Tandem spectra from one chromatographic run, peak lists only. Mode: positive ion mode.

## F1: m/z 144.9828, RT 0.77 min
103.9518|6
116.9240|9
121.9314|12
121.9662|88
121.9943|3
144.9809|100

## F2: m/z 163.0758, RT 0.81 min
98.1053|19
105.0311|100
106.0424|29

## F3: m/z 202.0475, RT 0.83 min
87.0300|8
155.1092|5
157.8649|2
160.9919|5
167.1421|4
202.0490|100

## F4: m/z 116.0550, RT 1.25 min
93.0375|14
116.0525|100

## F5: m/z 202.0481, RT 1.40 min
123.0747|4
132.0818|7
166.1339|6
178.9707|6
185.1253|7
197.0179|7
202.0483|100

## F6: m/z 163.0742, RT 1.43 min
105.0351|34
163.0733|100

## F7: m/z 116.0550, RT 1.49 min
93.0348|31
116.0518|100

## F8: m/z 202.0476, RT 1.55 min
121.0891|6
127.8335|2
177.9848|5
178.9648|9
185.1542|5
202.0488|100

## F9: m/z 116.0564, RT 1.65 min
75.0309|15
111.0468|11
116.0569|100

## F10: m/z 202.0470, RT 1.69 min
97.0562|2
137.0941|5
149.8821|6
178.9626|7
178.9957|2
183.0941|6
184.1199|7
202.0445|100

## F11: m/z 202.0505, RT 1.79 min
89.0619|100
91.0591|77
105.0337|87
177.1472|61

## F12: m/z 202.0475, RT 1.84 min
115.0239|5
116.0003|10
125.0643|10
141.0462|11
141.0672|10
160.9194|6
167.0938|14
174.0662|9
178.9902|8
187.0917|7
202.0489|100

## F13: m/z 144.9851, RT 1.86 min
105.0371|21
109.1070|21
121.9648|70
122.0211|22
131.9598|30
144.9835|100

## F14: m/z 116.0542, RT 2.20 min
75.0245|33
93.0367|30
116.0521|100

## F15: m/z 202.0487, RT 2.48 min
114.9684|9
128.9442|2
132.9855|10
153.9533|8
164.9250|4
183.1070|10
197.0074|7
202.0460|100

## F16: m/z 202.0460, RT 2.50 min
100.9878|76
159.9724|33
160.9847|100
180.0383|78

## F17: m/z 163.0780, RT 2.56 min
105.0333|23
163.0785|100

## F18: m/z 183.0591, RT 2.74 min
90.9741|8
109.1027|13
112.9439|3
141.9306|13
153.0203|6
159.9513|9
165.0874|15
183.0601|100

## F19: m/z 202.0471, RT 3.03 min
99.1105|10
162.0415|11
185.0114|5
185.1106|9
202.0461|100

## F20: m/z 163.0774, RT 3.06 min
105.0122|75
105.0335|100

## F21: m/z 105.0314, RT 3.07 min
87.6667|5
105.0334|100

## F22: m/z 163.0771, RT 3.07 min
104.9795|5
105.0241|15
139.9713|4
139.9846|6
163.0733|100

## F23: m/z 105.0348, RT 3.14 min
105.0097|25
105.0333|100

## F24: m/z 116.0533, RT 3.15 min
93.0338|14
116.0523|100

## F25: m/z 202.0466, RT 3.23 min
105.0351|7
167.0430|7
169.0684|5
202.0498|100

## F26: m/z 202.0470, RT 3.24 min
97.0919|6
109.1035|6
123.0346|5
177.1601|8
182.9653|6
183.0876|6
202.0503|100

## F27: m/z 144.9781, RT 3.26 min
79.0200|22
84.9582|27
100.0808|21
121.9402|16
121.9681|100
122.0217|32
131.9612|40

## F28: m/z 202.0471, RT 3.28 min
87.0357|10
95.0888|12
141.0320|7
155.9769|10
179.0176|10
202.0440|100

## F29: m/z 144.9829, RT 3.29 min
121.9133|12
121.9665|31
121.9844|15
122.0093|12
123.9536|17
131.9578|14
144.9805|100

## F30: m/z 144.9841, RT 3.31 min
103.9563|100
121.9563|41
121.9738|74
122.0170|39
124.0175|24
128.1660|9
131.9592|16

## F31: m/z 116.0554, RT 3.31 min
93.0430|13
116.0568|100

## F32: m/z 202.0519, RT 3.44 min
85.0737|5
137.1391|3
165.1620|6
178.9909|7
179.0242|9
192.9956|5
202.0500|100

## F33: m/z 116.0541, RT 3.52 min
75.0148|15
93.0410|22
94.0232|9
116.0528|100

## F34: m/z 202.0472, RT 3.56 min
123.0610|7
176.9495|9
178.9644|11
202.0472|100

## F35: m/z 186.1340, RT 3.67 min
115.9334|37
125.9878|59
127.0863|38
145.1079|58
149.1014|45
163.1145|100
164.1134|36
179.9775|57
181.1069|66
181.1358|72
182.1241|40

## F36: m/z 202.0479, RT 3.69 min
83.0901|6
87.0363|9
149.0933|10
156.0861|7
184.0337|3
202.0486|100

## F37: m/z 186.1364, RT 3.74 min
127.0971|16
135.0917|23
145.0957|27
145.1075|27
163.1132|67
176.9846|17
181.1270|12
186.1363|100

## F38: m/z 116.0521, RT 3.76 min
93.0443|13
116.0531|100

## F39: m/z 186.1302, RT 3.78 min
114.9944|6
122.1043|9
127.0868|6
128.0997|8
145.1035|5
163.1180|64
164.1261|4
165.0240|7
167.1241|6
181.1262|10
186.1317|100

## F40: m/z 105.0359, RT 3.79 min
105.0336|100
105.0690|11

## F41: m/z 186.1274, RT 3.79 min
75.0160|17
121.0571|46
126.0696|9
127.0946|18
145.1691|17
151.0706|22
163.1152|100
180.9297|21
181.1282|31

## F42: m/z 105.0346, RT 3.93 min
95.0390|17
96.8075|8
105.0355|100

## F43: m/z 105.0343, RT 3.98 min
95.0522|11
105.0340|100

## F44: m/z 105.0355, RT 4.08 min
104.9984|15
105.0123|18
105.0344|100

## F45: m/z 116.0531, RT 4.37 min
75.0180|29
116.0545|100

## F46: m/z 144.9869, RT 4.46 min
103.9614|19
121.9672|100
131.9403|23
131.9694|76
139.9525|23

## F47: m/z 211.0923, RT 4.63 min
105.0321|100
106.0359|18
143.9837|9
148.9677|8
149.0618|71
150.0593|12
168.0645|4
175.0517|8
203.0317|9
211.0903|30

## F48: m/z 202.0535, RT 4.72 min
85.0674|100
118.1387|42
124.9097|18
129.9489|36
160.9841|51
176.2031|18
179.0267|99
182.0481|45
184.0893|53

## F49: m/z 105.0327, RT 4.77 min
95.0507|3
105.0318|100

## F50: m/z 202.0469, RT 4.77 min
125.1375|14
170.0745|2
176.9606|6
179.0027|10
185.0881|10
191.0578|15
202.0453|100

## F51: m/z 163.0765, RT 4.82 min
81.0685|82
105.0212|100
105.0433|15
106.0103|66
106.0270|84

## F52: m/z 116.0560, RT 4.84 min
75.0271|14
88.0852|29
116.0555|100

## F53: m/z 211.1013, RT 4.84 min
104.9811|21
105.0190|39
105.0325|62
109.1073|19
141.0722|7
149.0080|19
149.0261|19
149.0602|100
149.9054|4
150.0703|28

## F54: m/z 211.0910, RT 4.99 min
78.9370|9
105.0338|36
106.0014|10
126.0546|9
133.0992|8
149.0021|9
149.0305|4
149.0584|100
150.0599|10
175.1380|9
193.0814|11
193.1225|10
193.1479|6
211.0895|15

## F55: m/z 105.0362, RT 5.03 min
105.0127|23
105.0373|100

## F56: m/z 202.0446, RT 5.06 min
138.9675|71
167.1019|100

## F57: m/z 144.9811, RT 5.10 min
103.9621|5
121.9378|16
121.9658|52
122.9621|8
131.9569|14
144.9849|100

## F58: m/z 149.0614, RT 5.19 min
105.0369|10
124.9610|2
125.0063|2
134.0868|2
149.0607|100

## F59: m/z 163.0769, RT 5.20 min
91.0492|7
105.0321|16
106.0336|8
132.0754|3
163.0730|100

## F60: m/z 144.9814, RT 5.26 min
98.0627|6
102.9707|3
103.9549|4
105.0353|4
105.9264|6
121.9668|34
122.0050|3
123.9662|10
131.9604|7
144.9806|100

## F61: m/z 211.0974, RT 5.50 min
105.0082|23
105.0322|86
107.0034|24
149.0557|100
150.0635|14
179.0062|18
194.1337|14

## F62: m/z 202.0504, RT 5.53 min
87.0102|9
102.0819|9
135.0078|5
156.1719|7
162.0151|7
166.9657|3
183.9618|3
202.0514|100

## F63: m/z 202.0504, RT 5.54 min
109.0991|4
202.0515|100

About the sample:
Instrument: maXis
Study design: Soil swabs were collected near human cadavers placed outdoors at three facilities across four seasons to follow metabolite changes during decomposition. Blank swabs and solvent blanks were included.
Run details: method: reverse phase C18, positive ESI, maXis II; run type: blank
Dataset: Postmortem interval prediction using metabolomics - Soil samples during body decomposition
